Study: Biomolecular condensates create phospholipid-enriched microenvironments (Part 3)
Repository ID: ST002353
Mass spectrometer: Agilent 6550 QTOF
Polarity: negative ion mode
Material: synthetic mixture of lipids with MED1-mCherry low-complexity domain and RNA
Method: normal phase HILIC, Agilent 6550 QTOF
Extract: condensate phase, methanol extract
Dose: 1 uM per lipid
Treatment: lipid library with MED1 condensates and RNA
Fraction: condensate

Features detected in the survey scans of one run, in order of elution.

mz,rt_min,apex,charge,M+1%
211.027,1.16,2.3e4,-,-
276.996,1.16,2.2e4,-,-
326.991,1.16,2.1e4,-,-
982.993,1.16,1.5e4,-,-
218.986,1.18,3.8e4,-,-
155.071,1.18,3.4e4,-,-
246.979,1.18,3.3e4,-,-
185.013,1.18,3.3e4,-,-
183.033,1.18,3.2e4,-,-
152.003,1.18,3.0e4,-,-
199.027,1.18,2.3e4,-,-
213.043,1.18,2.2e4,-,-
184.978,1.18,2.1e4,-,-
334.985,1.18,1.8e4,-,-
192.991,1.18,1.7e4,-,-
367.007,1.18,1.6e4,-,-
341.006,1.18,1.5e4,-,-
472.123,1.19,3.4e4,-,-
140.986,1.19,3.3e4,-,-
100.004,1.19,3.2e4,-,-
72.993,1.19,2.7e4,-,-
447.091,1.19,2.7e4,-,-
475.120,1.19,2.4e4,-,-
164.002,1.19,1.8e4,-,-
136.994,1.19,1.8e4,-,-
477.105,1.19,1.6e4,-,-
285.012,1.19,1.2e4,-,-
354.911,1.21,2.7e4,-,-
245.986,1.21,2.2e4,-,-
425.043,1.21,2.1e4,-,-
198.973,1.21,1.9e4,-,-
188.984,1.21,1.9e4,-,-
500.105,1.21,1.5e4,-,-
340.045,1.23,3.2e4,-,-
419.040,1.23,2.9e4,-,-
625.240,1.23,2.7e4,-,-
351.046,1.23,2.5e4,-,-
639.256,1.23,2.4e4,-,-
340.004,1.23,2.3e4,-,-
215.022,1.23,2.2e4,-,-
639.090,1.23,2.1e4,-,-
316.043,1.23,2.1e4,-,-
358.054,1.23,1.9e4,-,-
347.006,1.23,1.8e4,-,-
358.021,1.23,1.6e4,-,-
264.015,1.23,1.6e4,-,-
606.262,1.23,1.5e4,-,-
620.277,1.23,1.3e4,-,-
346.006,1.23,1.3e4,-,-
621.129,1.24,3.1e4,-,-
206.011,1.24,2.9e4,-,-
155.866,1.24,2.9e4,-,-
658.064,1.24,2.4e4,-,-
627.136,1.24,2.2e4,-,-
162.020,1.24,2.2e4,-,-
132.901,1.24,1.9e4,-,-
267.015,1.24,1.7e4,-,-
252.016,1.24,1.7e4,-,-
248.019,1.24,1.7e4,-,-
350.973,1.24,1.5e4,-,-
122.976,1.24,1.5e4,-,-
335.046,1.24,1.4e4,-,-
191.999,1.24,1.4e4,-,-
235.954,1.24,1.2e4,-,-
314.067,1.26,2.2e4,-,-
116.929,1.26,1.7e4,-,-
765.367,1.27,3.1e4,-,-
692.338,1.29,2.3e4,-,-
356.171,1.29,1.7e4,-,-
935.979,1.31,3.9e4,-,-
580.215,1.31,3.8e4,-,-
686.269,1.31,3.1e4,-,-
935.308,1.31,2.0e4,-,-
626.217,1.32,3.4e4,-,-
724.975,1.32,3.1e4,-,-
562.224,1.32,2.6e4,-,-
658.237,1.32,2.4e4,-,-
259.936,1.32,2.4e4,-,-
241.144,1.32,1.6e4,-,-
289.259,1.32,1.6e4,-,-
783.996,1.34,2.6e4,-,-
621.304,1.36,2.0e4,-,-
218.965,1.36,1.6e4,-,-
596.333,1.37,3.0e4,-,-
223.134,1.37,2.1e4,-,-
273.131,1.37,1.4e4,-,-
207.139,1.39,3.0e4,-,-
219.103,1.39,1.9e4,-,-
334.002,1.41,3.8e4,-,-
860.534,1.41,2.2e4,-,-
530.250,1.41,2.2e4,-,-
342.000,1.41,1.9e4,-,-
415.008,1.41,1.9e4,-,-
597.462,1.42,3.1e4,-,-
599.475,1.42,1.9e4,-,-
409.165,1.44,3.1e4,-,-
686.420,1.44,2.5e4,-,-
200.004,1.44,1.5e4,-,-
546.254,1.44,1.4e4,-,-
535.246,1.46,2.8e4,-,-
700.435,1.46,2.3e4,-,-
207.010,1.46,2.3e4,-,-
367.244,1.46,2.1e4,-,-
280.151,1.46,2.1e4,-,-
180.034,1.46,1.9e4,-,-
279.161,1.46,1.6e4,-,-
551.241,1.47,3.2e4,-,-
545.186,1.47,3.0e4,-,-
520.025,1.47,2.8e4,-,-
329.038,1.47,2.2e4,-,-
369.300,1.47,2.0e4,-,-
362.171,1.47,1.9e4,-,-
323.998,1.47,1.7e4,-,-
370.291,1.47,1.6e4,-,-
340.005,1.47,1.4e4,-,-
387.990,1.47,1.3e4,-,-
448.173,1.49,2.8e4,-,-
157.124,1.49,2.8e4,-,-
488.236,1.49,2.1e4,-,-
343.133,1.49,2.0e4,-,-
313.238,1.51,3.3e4,-,-
341.269,1.51,2.6e4,-,-
621.129,1.51,2.1e4,-,-
418.272,1.51,2.1e4,-,-
132.901,1.51,1.6e4,-,-
327.181,1.51,1.4e4,-,-
400.927,1.51,1.4e4,-,-
137.892,1.51,1.4e4,-,-
311.221,1.51,1.3e4,-,-
461.898,1.52,3.6e4,-,-
468.847,1.52,3.5e4,-,-
368.956,1.52,2.4e4,-,-
285.207,1.52,2.2e4,-,-
342.005,1.52,2.0e4,-,-
351.223,1.52,1.9e4,-,-
327.254,1.52,1.5e4,-,-
270.208,1.54,3.1e4,-,-
209.155,1.54,2.9e4,-,-
352.925,1.54,2.8e4,-,-
385.178,1.54,2.6e4,-,-
254.903,1.54,2.1e4,-,-
234.158,1.54,1.9e4,-,-
448.893,1.54,1.7e4,-,-
237.149,1.54,1.7e4,-,-
241.144,1.54,1.7e4,-,-
347.007,1.54,1.6e4,-,-
354.921,1.54,1.6e4,-,-
200.955,1.54,1.3e4,-,-
359.004,1.54,1.2e4,-,-
308.186,1.56,2.9e4,-,-
369.184,1.56,2.8e4,-,-
144.992,1.56,2.5e4,-,-
618.847,1.56,2.5e4,-,-
363.160,1.56,2.4e4,-,-
478.913,1.56,2.0e4,-,-
118.993,1.56,1.9e4,-,-
346.161,1.56,1.9e4,-,-
273.128,1.56,1.5e4,-,-
367.172,1.56,1.4e4,-,-
383.163,1.56,1.3e4,-,-
365.156,1.56,1.3e4,-,-
259.005,1.56,1.2e4,-,-
249.978,1.57,3.0e4,-,-
418.919,1.57,2.9e4,-,-
349.207,1.57,2.7e4,-,-
213.077,1.57,2.7e4,-,-
194.991,1.57,2.1e4,-,-
276.997,1.57,1.5e4,-,-
226.994,1.57,1.4e4,-,-
185.013,1.57,1.3e4,-,-
349.141,1.57,1.2e4,-,-
289.167,1.59,3.6e4,-,-
171.067,1.59,1.9e4,-,-
320.954,1.59,1.8e4,-,-
339.999,1.59,1.7e4,-,-
130.993,1.59,1.6e4,-,-
504.922,1.59,1.6e4,-,-
658.063,1.59,1.4e4,-,-
246.971,1.60,3.5e4,-,-
386.946,1.60,3.4e4,-,-
368.921,1.60,2.7e4,-,-
941.209,1.60,2.0e4,-,-
273.096,1.60,1.7e4,-,-
134.995,1.60,1.6e4,-,-
135.972,1.60,1.6e4,-,-
162.020,1.60,1.5e4,-,-
556.900,1.62,3.7e4,-,-
132.954,1.62,1.8e4,-,-
155.002,1.62,1.6e4,-,-
433.218,1.62,1.5e4,-,-
383.006,1.64,3.6e4,-,-
328.168,1.64,3.2e4,-,-
213.007,1.64,3.0e4,-,-
235.005,1.64,2.7e4,-,-
198.992,1.64,2.7e4,-,-
298.033,1.64,2.4e4,-,-
248.021,1.64,2.3e4,-,-
472.951,1.64,2.3e4,-,-
401.174,1.64,1.5e4,-,-
366.994,1.66,3.5e4,-,-
